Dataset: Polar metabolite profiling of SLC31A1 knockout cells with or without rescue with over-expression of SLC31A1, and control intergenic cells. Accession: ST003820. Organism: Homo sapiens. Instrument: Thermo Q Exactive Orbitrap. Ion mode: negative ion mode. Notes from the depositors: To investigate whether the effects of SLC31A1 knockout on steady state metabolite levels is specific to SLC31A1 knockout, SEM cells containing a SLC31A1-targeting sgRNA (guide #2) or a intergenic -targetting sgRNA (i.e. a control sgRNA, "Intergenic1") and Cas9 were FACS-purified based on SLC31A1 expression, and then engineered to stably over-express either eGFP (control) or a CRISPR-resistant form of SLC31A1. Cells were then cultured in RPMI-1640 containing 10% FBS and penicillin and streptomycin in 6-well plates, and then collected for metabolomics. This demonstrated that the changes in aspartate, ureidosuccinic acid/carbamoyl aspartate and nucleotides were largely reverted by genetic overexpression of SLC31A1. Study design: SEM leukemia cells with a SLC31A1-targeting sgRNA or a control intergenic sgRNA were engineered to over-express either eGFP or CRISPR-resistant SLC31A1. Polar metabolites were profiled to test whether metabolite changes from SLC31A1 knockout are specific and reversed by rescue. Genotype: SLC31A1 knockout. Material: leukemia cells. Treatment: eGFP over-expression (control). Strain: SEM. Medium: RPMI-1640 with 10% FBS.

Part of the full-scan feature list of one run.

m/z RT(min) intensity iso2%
287.072 12.56 3.3e5 -
326.061 12.58 9.2e5 -
273.883 12.59 2.2e6 -
404.004 12.59 2.1e6 -
700.052 12.59 4.1e5 -
201.004 12.59 3.2e5 -
286.068 12.61 3.3e6 -
245.039 12.61 5.8e5 -
348.043 12.61 3.5e5 -
307.031 12.61 3.5e5 -
195.906 12.64 3.1e6 -
172.958 12.64 2.5e6 -
96.978 12.64 1.5e6 -
192.911 12.64 1.0e6 -
196.903 12.64 8.3e5 -
216.854 12.64 3.1e5 -
274.881 12.67 1.0e6 -
154.003 12.67 8.2e5 -
94.977 12.67 3.2e5 -
153.990 12.69 1.3e6 -
289.020 12.69 5.8e5 -
138.987 12.69 3.7e5 -
350.861 12.72 1.6e6 -
197.977 12.72 1.6e6 -
197.970 12.72 3.7e5 -
153.985 12.72 3.3e5 -
197.973 12.75 7.5e5 -
461.904 12.75 3.8e5 -
196.910 12.75 3.5e5 -
154.003 12.77 1.2e6 -
183.005 12.77 6.7e5 -
422.088 12.77 4.5e5 -
153.945 12.77 4.2e5 -
351.861 12.77 4.1e5 -
197.911 12.77 4.1e5 -
166.054 12.77 3.8e5 -
197.957 12.77 3.8e5 -
418.963 12.77 3.7e5 -
352.858 12.77 3.4e5 -
108.004 12.80 4.1e6 -
154.966 12.80 2.5e6 -
197.978 12.80 2.2e6 -
125.007 12.80 1.9e6 -
154.996 12.80 1.5e6 -
198.986 12.80 1.4e6 -
286.919 12.80 1.2e6 -
219.969 12.80 1.0e6 -
122.991 12.80 7.6e5 -
270.889 12.80 5.9e5 -
229.959 12.80 4.1e5 -
139.015 12.80 3.3e5 -
136.994 12.83 2.1e6 -
151.994 12.83 2.0e6 -
108.992 12.83 1.4e6 -
213.982 12.83 1.1e6 -
154.047 12.83 4.0e5 -
656.889 12.83 3.5e5 -
135.986 12.86 1.2e6 -
295.918 12.86 8.8e5 -
219.015 12.86 8.8e5 -
110.991 12.86 7.6e5 -
288.918 12.86 7.4e5 -
156.996 12.86 7.1e5 -
154.994 12.86 6.6e5 -
201.004 12.86 3.4e5 -
168.984 12.88 3.9e5 -
198.003 12.88 3.5e5 -
197.979 12.91 1.9e6 -
337.042 12.91 1.4e6 1
166.015 12.91 3.9e5 -
394.944 12.91 3.3e5 -
197.997 12.94 8.9e5 -
388.945 12.94 5.2e5 -
168.984 12.96 3.6e5 -
512.956 12.98 1.3e6 -
295.031 12.99 1.0e6 -
189.004 13.04 1.8e6 -
100.934 13.07 6.3e5 -
442.018 13.09 4.1e5 -
76.970 13.10 2.8e6 -
271.473 13.10 1.4e6 -
172.918 13.10 6.1e5 -
579.028 13.10 4.5e5 -
137.036 13.10 3.8e5 -
565.934 13.10 3.5e5 29
72.993 13.10 3.4e5 -
265.020 13.13 6.5e5 -
138.965 13.13 3.5e5 -
247.010 13.18 2.2e6 2
256.955 13.18 6.9e5 -
116.929 13.23 2.6e6 -
313.998 13.31 3.7e5 -
96.977 13.32 1.7e6 -
76.970 13.40 3.7e6 -
80.965 13.40 8.4e5 -
231.015 13.40 7.3e5 -
163.025 13.40 5.3e5 -
225.999 13.40 3.2e5 -
105.019 13.42 1.5e6 -
159.030 13.42 5.9e5 -
261.025 13.42 3.7e5 -
169.014 13.45 3.2e5 -
281.997 13.45 3.2e5 -
96.977 13.48 1.6e6 -
204.999 13.48 6.2e5 -
216.854 13.48 3.4e5 -
76.970 13.50 3.6e6 -
247.010 13.50 1.0e6 -
213.004 13.50 3.8e5 -
172.958 13.53 3.4e6 -
161.009 13.53 4.2e5 -
304.031 13.53 3.6e5 -
96.977 13.56 1.5e6 -
301.020 13.56 1.3e6 3
303.036 13.56 3.6e5 -
76.970 13.59 3.9e6 -
153.112 13.59 6.0e5 -
313.004 13.59 4.6e5 -
360.971 13.59 3.5e5 -
201.999 13.61 6.2e5 -
130.015 13.61 5.6e5 -
145.098 13.61 5.0e5 -
198.004 13.64 4.8e5 -
166.054 13.64 4.3e5 -
282.994 13.67 1.1e6 -
110.025 13.67 6.4e5 -
277.020 13.67 6.0e5 -
173.009 13.67 3.3e5 -
289.020 13.69 5.0e5 -
117.019 13.69 4.8e5 -
215.997 13.69 4.2e5 -
342.044 13.72 2.0e6 -
135.030 13.72 1.7e6 -
502.014 13.72 1.5e6 9
424.037 13.72 1.3e6 -
216.051 13.72 8.8e5 -
501.018 13.72 3.9e5 -
284.041 13.74 3.5e5 -
663.116 13.74 3.3e5 -
159.527 13.75 3.5e5 -
328.048 13.75 3.2e5 -
423.040 13.77 3.6e5 -
364.027 13.77 6.1e5 -
287.005 13.77 4.0e5 -
76.970 13.80 3.9e6 -
140.983 13.80 2.0e6 -
139.975 13.88 4.4e5 -
259.010 13.90 7.1e5 -
140.983 13.91 3.6e6 -
96.977 13.91 1.8e6 -
131.083 13.96 1.2e6 -
288.950 13.99 9.2e5 -
94.977 14.04 3.4e5 -
131.083 14.07 2.3e6 -
294.179 14.10 3.3e5 -
195.086 14.12 1.0e6 -
117.929 14.12 8.4e5 -
235.954 14.12 7.8e5 -
369.199 14.12 7.3e5 -
173.957 14.12 5.0e5 -
178.060 14.12 3.5e5 -
313.931 14.14 7.0e5 -
235.079 14.14 3.7e5 -
183.113 14.15 2.5e6 -
154.947 14.15 1.6e6 -
105.019 14.15 9.5e5 -
237.125 14.15 6.8e5 -
114.934 14.15 4.1e5 -
138.094 14.15 3.8e5 -
156.078 14.15 3.8e5 -
135.030 14.18 1.2e6 -
232.925 14.18 7.5e5 -
210.972 14.18 4.7e5 -
76.970 14.20 3.7e6 -
112.004 14.23 3.9e5 -
174.955 14.23 3.4e5 -
94.977 14.23 3.2e5 -
94.977 14.31 3.1e5 -
95.980 14.34 2.7e6 -
96.978 14.34 1.8e6 -
259.010 14.34 3.5e5 -
194.915 14.37 3.5e5 -
96.985 14.45 4.8e5 -
347.026 14.50 1.5e6 -
301.020 14.50 1.1e6 -
94.984 14.58 3.1e5 -
76.970 14.61 3.8e6 -
213.999 14.64 3.7e5 -
196.903 14.66 1.8e6 -
194.899 14.66 3.3e5 -
194.897 14.66 3.1e5 -
216.854 14.72 4.5e5 -
192.911 14.77 2.3e6 -
172.958 14.80 3.7e6 -
95.980 14.80 2.7e6 -
96.977 14.80 1.7e6 -
270.889 14.80 1.1e6 -
196.910 14.80 5.6e5 -
94.977 14.80 4.0e5 -
494.891 14.82 4.9e5 -
